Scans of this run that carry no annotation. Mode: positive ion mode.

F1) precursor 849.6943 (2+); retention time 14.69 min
59.574 ... 2
67.054 ... 2
69.070 ... 5
69.847 ... 2
70.186 ... 3
71.085 ... 4
72.513 ... 2
81.070 ... 5
83.085 ... 3
86.096 ... 7
90.486 ... 3
95.085 ... 7
97.294 ... 3
109.101 ... 4
125.000 ... 4
148.361 ... 2
184.073 ... 100
185.077 ... 7
209.859 ... 2
215.523 ... 3
220.590 ... 3
244.911 ... 3
249.438 ... 2
301.811 ... 3
355.594 ... 3
550.489 ... 4
552.508 ... 3
578.521 ... 4

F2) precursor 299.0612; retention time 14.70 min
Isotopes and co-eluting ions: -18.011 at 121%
54.944 ... 4
57.070 ... 7
73.047 ... 10
76.893 ... 4
91.057 ... 14
109.101 ... 5
267.015 ... 6
268.996 ... 18
281.058 ... 10
283.048 ... 49
285.027 ... 100
299.062 ... 29

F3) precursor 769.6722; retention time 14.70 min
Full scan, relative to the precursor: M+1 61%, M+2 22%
95.952 ... 11
184.073 ... 33
197.011 ... 29
213.006 ... 41
214.986 ... 35
215.215 ... 14
229.001 ... 100
355.060 ... 14
361.339 ... 17
403.106 ... 12
769.667 ... 25

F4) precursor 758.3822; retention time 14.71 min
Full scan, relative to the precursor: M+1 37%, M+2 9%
94.063 ... 69
322.711 ... 86
431.969 ... 82
497.426 ... 87
654.983 ... 100

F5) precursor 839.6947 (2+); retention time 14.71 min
58.631 ... 14
60.292 ... 10
61.332 ... 11
66.067 ... 12
83.085 ... 13
86.096 ... 38
103.627 ... 13
104.740 ... 13
116.408 ... 14
141.237 ... 13
146.981 ... 68
157.540 ... 16
174.548 ... 14
184.073 ... 91
202.237 ... 13
237.065 ... 14
238.625 ... 16
656.628 ... 100
665.181 ... 16
780.614 ... 58

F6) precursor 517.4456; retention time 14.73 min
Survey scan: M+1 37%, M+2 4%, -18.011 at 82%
82.954 ... 56
91.999 ... 65
109.117 ... 59
171.014 ... 100
331.208 ... 67

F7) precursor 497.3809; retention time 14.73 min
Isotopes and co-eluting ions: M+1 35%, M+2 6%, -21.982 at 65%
50.056 ... 39
53.931 ... 40
53.987 ... 38
91.991 ... 100
94.012 ... 44
308.282 ... 47
355.254 ... 51
478.819 ... 52
484.587 ... 60

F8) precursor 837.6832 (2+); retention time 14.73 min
67.054 ... 40
69.070 ... 46
71.085 ... 89
81.070 ... 69
83.085 ... 59
85.101 ... 64
86.096 ... 14
95.085 ... 96
97.101 ... 54
109.101 ... 66
111.117 ... 15
121.101 ... 20
123.117 ... 39
135.117 ... 19
146.981 ... 15
184.073 ... 65
239.236 ... 17
537.485 ... 49
538.492 ... 76
550.488 ... 32
552.500 ... 15
563.500 ... 53
564.506 ... 100
565.521 ... 25
566.523 ... 35
577.517 ... 26
578.524 ... 67
654.610 ... 50

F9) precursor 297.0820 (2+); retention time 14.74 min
73.047 ... 2
91.057 ... 3
225.042 ... 3
266.998 ... 3
281.050 ... 9
283.030 ... 19
299.061 ... 100

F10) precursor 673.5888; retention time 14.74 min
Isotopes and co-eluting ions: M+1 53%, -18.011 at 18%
78.064 ... 55
91.991 ... 100
114.142 ... 65
131.974 ... 57
231.878 ... 63
305.246 ... 81
369.352 ... 79
613.048 ... 66
633.106 ... 71
636.382 ... 79

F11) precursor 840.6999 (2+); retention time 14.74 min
73.708 ... 11
86.096 ... 35
89.005 ... 11
91.998 ... 18
104.992 ... 79
105.214 ... 13
120.198 ... 11
132.658 ... 15
146.981 ... 85
184.073 ... 65
273.410 ... 12
350.763 ... 12
356.816 ... 14
359.663 ... 15
376.729 ... 13
507.706 ... 14
635.648 ... 16
656.630 ... 22
657.635 ... 100
781.622 ... 55

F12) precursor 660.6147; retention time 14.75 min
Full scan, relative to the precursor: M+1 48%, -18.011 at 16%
80.001 ... 4
102.135 ... 4
137.008 ... 6
153.003 ... 24
155.019 ... 19
171.014 ... 100
238.856 ... 5
262.252 ... 17
379.749 ... 5
391.304 ... 45
415.013 ... 5
456.884 ... 5
643.583 ... 20

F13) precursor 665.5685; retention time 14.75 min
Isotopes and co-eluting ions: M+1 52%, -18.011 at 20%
100.112 ... 91
126.978 ... 16
173.897 ... 16
262.253 ... 24
366.370 ... 25
381.382 ... 66
383.397 ... 100
599.031 ... 17
647.637 ... 66

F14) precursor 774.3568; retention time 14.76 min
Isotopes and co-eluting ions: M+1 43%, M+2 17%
63.076 ... 25
70.922 ... 26
91.997 ... 29
116.996 ... 25
160.857 ... 31
177.095 ... 34
184.074 ... 100
195.964 ... 28
411.896 ... 30
618.946 ... 32
697.625 ... 31
698.455 ... 39
757.812 ... 33

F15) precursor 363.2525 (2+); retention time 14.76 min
57.070 ... 88
99.117 ... 4
149.023 ... 100
167.033 ... 3

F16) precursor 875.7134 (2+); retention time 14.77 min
67.054 ... 10
69.070 ... 6
71.085 ... 7
81.070 ... 13
83.085 ... 11
85.101 ... 5
86.096 ... 9
91.998 ... 6
93.070 ... 5
95.085 ... 18
109.101 ... 6
121.101 ... 7
123.116 ... 5
124.999 ... 4
135.117 ... 5
184.073 ... 100
185.077 ... 6
391.387 ... 3
505.804 ... 3
520.877 ... 3
575.502 ... 7
576.507 ... 15
577.518 ... 7
578.521 ... 7
590.592 ... 3
601.514 ... 4
602.520 ... 8
604.531 ... 4

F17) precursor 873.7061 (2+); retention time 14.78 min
86.096 ... 8
94.702 ... 2
108.245 ... 2
146.981 ... 2
184.073 ... 100
185.076 ... 4
212.811 ... 3

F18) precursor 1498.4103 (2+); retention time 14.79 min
105.183 ... 9
112.890 ... 9
115.261 ... 9
120.420 ... 8
137.862 ... 8
149.045 ... 17
167.055 ... 59
221.083 ... 15
225.042 ... 60
239.095 ... 80
272.166 ... 10
283.027 ... 11
285.009 ... 25
299.061 ... 100
322.193 ... 10
355.069 ... 36
359.028 ... 61
363.869 ... 10
415.038 ... 15
429.090 ... 10
472.682 ... 10
698.003 ... 13
712.847 ... 10
1154.982 ... 11

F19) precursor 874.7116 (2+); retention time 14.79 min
67.054 ... 11
69.070 ... 9
71.085 ... 8
81.070 ... 22
83.085 ... 13
85.101 ... 6
86.096 ... 9
91.991 ... 4
93.070 ... 6
95.085 ... 25
97.101 ... 12
107.086 ... 4
109.101 ... 12
111.117 ... 3
121.101 ... 11
123.117 ... 9
135.117 ... 10
146.982 ... 3
149.132 ... 6
184.073 ... 100
185.076 ... 8
239.237 ... 3
265.251 ... 6
575.502 ... 34
577.516 ... 22
601.521 ... 22
603.533 ... 9
787.528 ... 3

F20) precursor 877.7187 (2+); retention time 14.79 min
68.282 ... 2
86.096 ... 8
88.975 ... 3
124.999 ... 5
161.794 ... 3
184.073 ... 100
185.075 ... 3
247.673 ... 3
294.419 ... 3
498.570 ... 3
529.452 ... 3
619.649 ... 4
736.612 ... 4
832.287 ... 3

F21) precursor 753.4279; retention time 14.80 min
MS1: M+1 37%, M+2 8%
57.070 ... 100
69.070 ... 48
71.085 ... 80
81.070 ... 51
83.085 ... 40
85.101 ... 63
91.998 ... 39
95.085 ... 89
97.101 ... 68
109.101 ... 63
123.117 ... 30
128.843 ... 28
202.830 ... 29
219.132 ... 33
340.006 ... 39
531.585 ... 31

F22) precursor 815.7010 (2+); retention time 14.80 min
86.096 ... 7
124.999 ... 4
184.073 ... 100
207.997 ... 4

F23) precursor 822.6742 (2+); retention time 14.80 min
60.081 ... 3
86.096 ... 7
125.000 ... 3
184.073 ... 100
185.076 ... 4
272.795 ... 2
272.830 ... 2
549.488 ... 3
551.499 ... 3
682.786 ... 2

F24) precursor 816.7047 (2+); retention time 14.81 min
56.906 ... 2
61.381 ... 3
63.109 ... 2
81.315 ... 3
86.096 ... 11
88.965 ... 3
88.971 ... 2
106.418 ... 3
184.073 ... 100
185.076 ... 11
185.129 ... 3
187.544 ... 3
284.280 ... 3
732.503 ... 3

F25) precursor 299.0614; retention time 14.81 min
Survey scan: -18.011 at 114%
61.972 ... 5
62.981 ... 7
73.047 ... 9
87.069 ... 5
91.057 ... 14
103.009 ... 6
119.046 ... 6
135.003 ... 8
194.207 ... 6
227.040 ... 9
268.996 ... 19
283.048 ... 40
285.028 ... 100
299.061 ... 21

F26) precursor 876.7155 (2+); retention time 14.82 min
62.653 ... 3
67.054 ... 3
67.984 ... 3
69.070 ... 5
71.085 ... 3
72.627 ... 3
72.966 ... 3
73.478 ... 3
81.070 ... 7
83.085 ... 7
86.096 ... 8
95.086 ... 5
101.682 ... 3
110.193 ... 3
120.966 ... 3
121.071 ... 3
184.073 ... 100
185.076 ... 7
225.041 ... 3
240.375 ... 3
465.394 ... 4
505.468 ... 4
576.503 ... 4
634.512 ... 4
701.049 ... 4

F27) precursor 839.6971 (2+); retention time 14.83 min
60.664 ... 7
62.224 ... 6
68.211 ... 6
71.086 ... 10
71.862 ... 7
86.096 ... 46
88.946 ... 9
90.906 ... 8
93.478 ... 7
95.372 ... 7
146.981 ... 100
184.073 ... 94
207.996 ... 8
264.268 ... 13
300.211 ... 7
411.328 ... 9
656.630 ... 100
780.622 ... 70

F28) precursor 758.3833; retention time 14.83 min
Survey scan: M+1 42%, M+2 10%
57.332 ... 58
61.111 ... 58
69.261 ... 60
184.073 ... 100
221.623 ... 56
382.609 ... 65

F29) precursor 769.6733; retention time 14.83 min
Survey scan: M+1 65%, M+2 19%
82.875 ... 17
102.000 ... 20
125.127 ... 20
184.073 ... 48
197.012 ... 28
198.991 ... 26
201.143 ... 20
213.006 ... 44
214.985 ... 73
229.001 ... 100
232.996 ... 41
247.011 ... 29
259.016 ... 21
769.665 ... 41

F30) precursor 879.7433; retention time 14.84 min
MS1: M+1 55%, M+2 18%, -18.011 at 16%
86.096 ... 11
91.999 ... 7
95.086 ... 5
125.015 ... 4
184.073 ... 100
185.076 ... 8
375.071 ... 4
474.892 ... 5
576.174 ... 4
597.480 ... 9
868.131 ... 5

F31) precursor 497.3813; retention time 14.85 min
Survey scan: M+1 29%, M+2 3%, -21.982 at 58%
67.891 ... 54
126.948 ... 53
249.892 ... 54
265.181 ... 69
356.986 ... 57
497.382 ... 100

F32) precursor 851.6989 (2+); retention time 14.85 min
81.070 ... 10
86.096 ... 20
99.187 ... 9
103.150 ... 8
146.981 ... 30
159.115 ... 9
184.073 ... 100
368.500 ... 11
668.632 ... 62
792.628 ... 28
825.195 ... 11

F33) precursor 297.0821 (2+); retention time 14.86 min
73.047 ... 2
91.057 ... 3
225.042 ... 2
266.998 ... 3
281.050 ... 10
283.030 ... 19
299.061 ... 100

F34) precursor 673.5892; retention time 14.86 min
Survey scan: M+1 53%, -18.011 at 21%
120.856 ... 66
305.245 ... 55
461.442 ... 61
673.596 ... 100

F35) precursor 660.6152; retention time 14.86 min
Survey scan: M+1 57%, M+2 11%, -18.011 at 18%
53.945 ... 3
54.003 ... 3
64.083 ... 3
67.054 ... 3
67.982 ... 4
85.101 ... 4
102.069 ... 4
153.003 ... 20
155.019 ... 20
157.973 ... 4
171.014 ... 100
216.259 ... 4
260.295 ... 6
262.302 ... 4
264.268 ... 27
270.288 ... 5
272.295 ... 23
274.301 ... 19
276.308 ... 11
391.305 ... 38
407.299 ... 5
441.947 ... 4
642.660 ... 6
643.588 ... 18

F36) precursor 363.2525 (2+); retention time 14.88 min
57.070 ... 100
99.117 ... 2
149.023 ... 100

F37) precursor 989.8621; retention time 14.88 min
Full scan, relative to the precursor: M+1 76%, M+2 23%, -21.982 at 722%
100.938 ... 4
127.887 ... 5
143.914 ... 5
143.973 ... 5
197.788 ... 5
315.711 ... 5
330.701 ... 5
362.675 ... 5
392.756 ... 6
546.330 ... 5
705.590 ... 100
716.321 ... 6
761.960 ... 7
828.803 ... 6
989.863 ... 98

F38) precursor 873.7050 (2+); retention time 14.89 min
62.319 ... 2
63.612 ... 2
77.804 ... 2
86.096 ... 13
89.005 ... 3
91.999 ... 5
124.838 ... 3
174.111 ... 4
184.073 ... 100
185.076 ... 6
196.783 ... 3
215.747 ... 3
216.888 ... 3
223.429 ... 2
355.102 ... 3

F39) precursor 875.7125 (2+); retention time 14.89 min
67.054 ... 4
69.070 ... 9
81.070 ... 12
83.085 ... 7
85.101 ... 6
86.096 ... 9
93.070 ... 4
95.085 ... 16
97.101 ... 7
107.085 ... 4
109.101 ... 11
121.101 ... 4
124.171 ... 4
135.117 ... 6
145.656 ... 4
184.073 ... 100
185.076 ... 4
339.288 ... 4
341.192 ... 4
484.949 ... 4
575.498 ... 12
576.504 ... 12
578.519 ... 8
601.513 ... 5
602.517 ... 8
604.096 ... 5
604.534 ... 8
696.765 ... 5

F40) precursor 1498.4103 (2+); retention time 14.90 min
149.044 ... 14
166.622 ... 6
167.055 ... 46
187.242 ... 6
221.084 ... 13
225.042 ... 66
227.022 ... 7
235.091 ... 7
239.094 ... 86
281.051 ... 7
283.027 ... 9
283.838 ... 7
285.010 ... 29
299.060 ... 100
342.997 ... 9
344.975 ... 13
355.069 ... 55
359.027 ... 57
373.079 ... 8
415.034 ... 19
418.995 ... 8
429.088 ... 17
1088.620 ... 10

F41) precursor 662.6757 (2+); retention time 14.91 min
53.291 ... 12
54.363 ... 13
57.258 ... 12
57.505 ... 15
72.865 ... 14
145.755 ... 15
171.014 ... 46
172.013 ... 22
173.011 ... 28
252.269 ... 21
260.165 ... 15
264.268 ... 100
270.285 ... 17
272.295 ... 41
272.675 ... 18
274.301 ... 75
276.307 ... 47
278.315 ... 24
342.798 ... 17
350.434 ... 19
541.207 ... 17
644.666 ... 42
645.585 ... 32

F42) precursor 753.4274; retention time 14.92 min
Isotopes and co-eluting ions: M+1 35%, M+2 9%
57.070 ... 93
84.092 ... 70
97.101 ... 85
289.328 ... 79
503.524 ... 88
626.854 ... 92
738.590 ... 100

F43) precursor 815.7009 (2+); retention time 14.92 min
86.096 ... 5
107.426 ... 2
118.458 ... 2
121.301 ... 3
124.999 ... 3
130.599 ... 2
133.815 ... 2
184.073 ... 100
207.997 ... 5
227.293 ... 2
258.251 ... 2
271.938 ... 2
356.430 ... 2
512.196 ... 2
696.311 ... 2

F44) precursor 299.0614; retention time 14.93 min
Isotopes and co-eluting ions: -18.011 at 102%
73.047 ... 13
91.057 ... 12
135.002 ... 7
162.188 ... 5
214.878 ... 5
215.255 ... 5
268.995 ... 23
281.057 ... 6
283.048 ... 45
285.027 ... 100
299.063 ... 32

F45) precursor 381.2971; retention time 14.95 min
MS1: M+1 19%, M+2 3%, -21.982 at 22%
76.086 ... 23
91.998 ... 38
142.019 ... 27
217.939 ... 26
287.068 ... 27
381.295 ... 100

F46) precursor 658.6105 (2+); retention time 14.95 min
52.545 ... 11
53.852 ... 10
61.184 ... 10
66.771 ... 11
80.390 ... 11
80.958 ... 11
91.998 ... 22
95.222 ... 12
105.070 ... 14
209.271 ... 15
215.258 ... 14
274.302 ... 21
351.035 ... 13
358.308 ... 19
359.308 ... 17
445.757 ... 16
445.994 ... 17
528.693 ... 14
658.608 ... 100

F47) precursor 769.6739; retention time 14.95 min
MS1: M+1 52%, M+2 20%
89.013 ... 15
175.219 ... 18
184.074 ... 26
197.011 ... 38
198.991 ... 19
213.006 ... 65
214.985 ... 66
215.041 ... 21
229.001 ... 100
232.995 ... 37
247.011 ... 33
257.798 ... 19
362.937 ... 20
404.211 ... 20
677.608 ... 19
769.665 ... 52

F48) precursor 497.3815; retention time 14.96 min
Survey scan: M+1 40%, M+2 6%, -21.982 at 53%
66.096 ... 27
91.991 ... 66
93.889 ... 24
108.887 ... 27
135.930 ... 25
174.994 ... 33
497.380 ... 100

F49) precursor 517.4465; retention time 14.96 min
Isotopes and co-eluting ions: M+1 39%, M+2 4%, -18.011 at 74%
58.975 ... 69
201.238 ... 90
255.175 ... 100
378.037 ... 89

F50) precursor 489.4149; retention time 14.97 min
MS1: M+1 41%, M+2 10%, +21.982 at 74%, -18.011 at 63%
56.963 ... 88
75.105 ... 100
112.125 ... 89
382.245 ... 97

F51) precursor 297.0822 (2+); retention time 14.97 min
73.047 ... 2
91.057 ... 3
225.043 ... 2
266.999 ... 3
281.050 ... 10
283.030 ... 20
299.061 ... 100

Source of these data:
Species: Homo sapiens
Acquired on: Thermo Q Exactive Orbitrap
Run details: material: lung cancer cells; strain: A549; method: reversed phase C18, positive mode; genotype: wild type; time: 24 hours; treatment: 10pc FBS and [U-13C6] glucose
Title: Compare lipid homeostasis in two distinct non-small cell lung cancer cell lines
